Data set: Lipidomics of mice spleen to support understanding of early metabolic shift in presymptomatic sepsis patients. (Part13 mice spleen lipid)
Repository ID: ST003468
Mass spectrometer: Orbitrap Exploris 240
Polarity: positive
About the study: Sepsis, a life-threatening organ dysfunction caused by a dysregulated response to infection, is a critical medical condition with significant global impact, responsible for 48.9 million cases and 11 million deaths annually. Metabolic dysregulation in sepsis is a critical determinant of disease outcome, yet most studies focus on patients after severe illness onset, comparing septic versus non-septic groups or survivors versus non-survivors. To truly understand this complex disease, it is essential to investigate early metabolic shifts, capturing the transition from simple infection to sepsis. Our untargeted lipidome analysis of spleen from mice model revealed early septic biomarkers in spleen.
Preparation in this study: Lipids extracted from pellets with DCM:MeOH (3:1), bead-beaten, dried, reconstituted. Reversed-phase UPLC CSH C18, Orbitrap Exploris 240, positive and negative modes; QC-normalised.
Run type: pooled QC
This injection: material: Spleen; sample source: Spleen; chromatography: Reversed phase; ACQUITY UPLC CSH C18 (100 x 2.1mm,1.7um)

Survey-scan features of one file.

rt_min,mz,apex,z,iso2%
8.05,924.270,2.8e9,1,78
8.05,952.301,1.2e8,1,75
8.05,355.070,1.7e7,-,-
8.05,359.028,1.2e7,-,-
8.05,299.062,1.1e7,1,-
8.05,371.101,7.8e6,-,-
8.06,951.283,7.7e6,-,-
8.07,981.333,6.2e7,1,51
8.07,925.174,1.6e7,-,-
8.07,853.249,1.5e7,1,-
8.07,968.320,1.2e7,-,-
8.07,815.214,1.0e7,-,-
8.07,892.230,9.3e6,1,-
8.07,268.978,8.0e6,-,-
8.07,985.331,7.8e6,-,-
8.08,850.251,3.4e7,1,-
8.08,743.174,1.4e7,-,-
8.08,744.175,1.1e7,1,40
8.08,285.010,7.3e6,-,-
8.13,766.538,1.5e7,1,16
8.15,908.293,4.8e7,1,70
8.16,894.278,1.3e7,-,-
8.16,818.194,1.2e7,1,44
8.18,852.230,1.2e8,1,69
8.18,753.613,6.7e7,1,12
8.18,817.192,1.4e7,-,-
8.18,857.185,1.3e7,1,-
8.18,873.159,1.0e7,1,66
8.20,880.262,5.7e7,1,65
8.21,810.601,1.3e7,1,17
8.21,818.606,1.2e7,1,-
8.21,895.278,1.1e7,1,47
8.21,859.184,8.8e6,-,-
8.21,716.523,8.7e6,1,13
8.24,784.585,3.3e7,1,15
8.25,766.575,1.7e7,1,15
8.28,776.232,2.3e7,1,57
8.28,741.195,7.5e6,1,53
8.29,748.528,3.5e7,1,13
8.31,804.265,9.1e6,1,55
8.33,911.218,1.1e7,1,49
8.34,910.218,1.1e7,-,-
8.36,700.234,1.9e7,1,47
8.47,638.270,1.8e7,1,38
8.68,768.590,3.0e7,1,15
8.69,954.153,1.6e7,1,82
8.71,700.235,1.4e7,-,-
8.74,701.235,9.5e6,1,29
8.86,794.606,5.1e7,1,14
8.94,1160.233,7.6e6,1,-
8.95,1104.171,2.3e7,1,107
8.99,724.528,6.1e7,1,12
8.99,810.601,2.9e7,1,15
9.05,731.606,1.6e7,1,14
9.06,834.601,3.0e7,1,-
9.06,744.590,1.8e7,1,12
9.06,928.249,1.3e7,1,28
9.06,891.212,1.2e7,1,77
9.06,1046.203,1.2e7,1,-
9.09,1044.203,1.3e7,1,-
9.16,734.569,7.2e8,1,11
9.16,756.551,3.0e7,1,12
9.16,750.543,2.7e7,1,12
9.16,772.526,7.5e6,1,15
9.17,1468.132,8.1e6,1,38
9.21,770.605,1.2e7,1,13
9.42,760.585,2.6e8,1,13
9.42,782.567,9.4e6,1,14
9.42,834.219,7.4e6,1,72
9.44,1104.170,8.3e6,1,100
9.53,818.279,7.4e8,1,63
9.53,927.250,1.7e7,1,52
9.54,202.078,1.0e7,1,-
9.55,846.311,2.5e7,1,64
9.55,954.281,8.6e6,1,77
9.58,610.184,5.0e7,1,39
9.68,538.519,1.1e7,1,8
9.70,925.271,2.0e7,-,-
9.73,1104.170,1.1e7,1,102
9.77,810.601,2.2e8,1,14
9.77,792.554,3.1e7,1,16
9.77,924.270,2.2e7,-,-
9.78,787.604,2.7e7,1,-
9.81,786.601,5.4e7,-,-
9.82,890.283,7.7e6,-,-
9.83,894.187,1.8e8,1,76
9.83,834.220,8.2e7,1,65
9.83,951.250,8.0e6,1,-
9.83,915.116,7.8e6,1,85
9.84,922.218,3.1e7,1,70
9.84,836.616,1.4e7,1,16
9.84,936.234,1.1e7,1,74
9.86,950.249,9.0e6,-,-
10.15,984.237,5.8e7,1,87
10.19,786.601,9.4e7,1,13
10.20,1012.268,2.3e7,1,85
10.20,812.616,7.6e6,-,-
10.28,1044.204,5.3e7,1,95
10.30,1100.266,8.8e6,1,98
10.40,774.253,1.1e8,1,60
